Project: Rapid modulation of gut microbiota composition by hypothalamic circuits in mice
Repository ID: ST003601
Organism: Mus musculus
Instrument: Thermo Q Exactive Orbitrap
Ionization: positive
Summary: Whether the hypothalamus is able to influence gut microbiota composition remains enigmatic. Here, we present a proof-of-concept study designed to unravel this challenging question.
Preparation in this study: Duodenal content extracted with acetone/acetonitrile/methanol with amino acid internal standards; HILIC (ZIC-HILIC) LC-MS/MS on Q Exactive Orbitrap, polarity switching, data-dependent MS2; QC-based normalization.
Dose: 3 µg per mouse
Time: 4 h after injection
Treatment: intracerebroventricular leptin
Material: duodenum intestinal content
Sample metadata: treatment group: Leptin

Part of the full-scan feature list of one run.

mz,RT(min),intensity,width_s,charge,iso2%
470.2965,1.96,1.1e5,39,-,-
419.1955,1.96,7.5e4,30,-,-
550.3221,1.96,6.6e4,13,-,-
515.2865,1.96,6.0e4,33,-,-
183.0764,2.01,1.8e6,10,-,-
429.2703,2.01,9.4e5,13,1,-
344.2176,2.01,4.6e5,13,-,-
417.2338,2.01,4.2e5,13,-,-
155.1178,2.01,1.9e5,39,-,-
229.1180,2.01,1.1e5,13,-,-
166.1226,2.01,1.0e5,16,-,-
497.3028,2.01,1.0e5,13,-,-
526.2687,2.01,1.0e5,13,-,-
173.1285,2.01,9.0e4,16,-,-
555.3492,2.01,8.7e4,23,-,-
504.2483,2.01,7.2e4,17,-,-
425.2389,2.07,1.8e6,13,1,-
334.1425,2.07,8.0e5,13,-,-
190.1072,2.07,7.1e5,13,-,-
497.3581,2.07,7.1e5,13,1,-
844.6861,2.07,6.8e5,13,1,20
332.1634,2.07,4.1e5,20,-,-
213.1231,2.07,4.0e5,13,-,-
480.3314,2.07,3.9e5,13,-,-
185.1283,2.07,3.6e5,13,-,-
123.0854,2.07,3.5e5,20,-,-
399.2235,2.07,2.7e5,13,-,-
172.0967,2.07,2.6e5,13,-,-
372.2124,2.07,8.0e4,29,-,-
842.6713,2.07,7.5e4,13,-,-
168.1018,2.07,6.8e4,17,-,-
444.2446,2.12,1.7e6,13,1,-
183.1127,2.12,1.2e6,13,-,-
551.2854,2.12,8.2e5,10,1,-
461.2713,2.12,7.7e5,13,-,-
311.0691,2.12,5.7e5,10,-,-
164.0738,2.12,4.2e5,13,-,-
669.4142,2.12,3.7e5,13,1,-
342.2017,2.12,3.6e5,17,-,-
479.1955,2.12,2.5e5,13,-,-
164.0374,2.12,2.3e5,10,-,-
595.3807,2.12,2.2e5,10,-,-
790.6388,2.12,1.5e5,13,-,-
466.3159,2.12,1.3e5,17,-,-
818.6705,2.12,1.3e5,17,-,-
261.1264,2.12,1.0e5,20,-,-
185.1022,2.12,1.0e5,20,-,-
141.0038,2.12,6.7e4,13,-,-
180.1018,2.12,5.2e4,43,-,-
152.0818,2.12,3.8e4,17,-,-
884.5431,2.18,6.9e5,17,1,23
278.2112,2.18,5.1e5,13,-,-
441.2702,2.18,4.2e5,13,-,-
139.1117,2.18,2.9e5,17,-,-
402.1688,2.18,2.5e5,13,-,-
364.1864,2.18,1.5e5,20,-,-
762.6077,2.18,1.4e5,13,-,-
650.3896,2.18,1.3e5,26,1,-
169.0970,2.18,1.1e5,17,-,-
318.1366,2.18,1.0e5,13,-,-
500.3072,2.18,9.5e4,17,-,-
520.3320,2.18,9.3e4,33,-,-
734.5771,2.23,1.8e6,13,1,-
474.2378,2.23,1.4e6,13,1,-
597.3061,2.23,1.2e6,20,1,6
526.3232,2.23,5.9e5,13,-,-
161.0920,2.23,2.4e5,10,-,-
389.1847,2.23,2.3e5,20,-,-
447.2598,2.23,1.9e5,13,-,-
540.3380,2.23,1.7e5,13,-,-
344.1810,2.23,1.5e5,23,-,-
288.1551,2.23,1.3e5,13,-,-
288.1439,2.23,1.2e5,13,-,-
860.5425,2.23,9.5e4,13,-,-
82.0527,2.23,8.1e4,194,-,-
294.2272,2.23,6.8e4,349,-,-
385.2724,2.23,6.7e4,20,-,-
534.3463,2.23,5.7e4,17,-,-
120.1019,2.23,3.5e4,59,-,-
144.9821,2.29,1.4e6,72,-,-
100.0757,2.29,1.2e6,105,-,-
320.1270,2.29,8.2e5,10,-,-
72.0808,2.29,6.6e5,20,-,-
329.1525,2.29,5.9e5,20,-,-
141.1022,2.29,4.9e5,13,-,-
332.1809,2.29,4.2e5,20,-,-
67.0418,2.29,2.9e5,112,-,-
250.0932,2.29,2.9e5,13,-,-
361.1965,2.29,1.6e5,13,-,-
455.2496,2.29,1.2e5,20,-,-
526.3010,2.29,1.0e5,13,-,-
226.1184,2.29,1.0e5,53,-,-
158.0964,2.29,9.1e4,59,-,-
106.0523,2.29,6.6e4,17,-,-
148.0967,2.29,4.7e4,125,-,-
239.1486,2.29,4.5e4,33,-,-
167.0814,2.29,4.0e4,26,-,-
92.0368,2.29,3.8e4,59,-,-
496.3124,2.34,1.1e6,13,1,-
217.1182,2.34,8.9e5,13,-,-
